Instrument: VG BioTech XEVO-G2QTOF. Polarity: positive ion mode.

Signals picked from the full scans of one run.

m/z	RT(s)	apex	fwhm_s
102.012	263	1.8e2	1
919.508	263	1.8e2	4
147.932	263	1.6e2	2
223.991	263	1.5e2	2
197.119	263	1.3e2	2
287.053	264	3.0e2	1
919.468	264	1.6e2	2
130.966	264	3.9e2	11
920.499	264	1.8e2	1
595.394	264	1.6e2	2
199.989	264	1.5e2	2
317.147	264	1.9e2	1
596.393	264	1.8e2	1
153.129	264	1.7e2	1
586.240	264	1.5e2	3
154.993	264	1.4e2	2
182.987	264	1.7e2	1
211.135	264	1.5e2	2
257.192	264	1.2e2	1
155.108	264	1.6e2	2
141.086	264	1.8e2	2
147.928	264	1.2e2	2
197.114	265	1.7e2	1
149.930	265	1.4e2	2
202.947	265	1.3e2	1
919.487	265	1.8e2	3
181.120	265	1.3e2	3
153.124	265	1.2e2	1
186.955	265	3.4e2	3
171.147	265	1.2e2	4
89.506	265	1.5e2	1
153.131	265	1.3e2	1
110.020	265	3.7e2	7
254.156	265	1.5e2	1
141.958	266	1.6e2	1
549.147	266	1.9e2	1
199.986	266	1.5e2	1
181.124	266	1.3e2	1
143.037	266	2.5e2	1
169.086	266	1.9e2	2
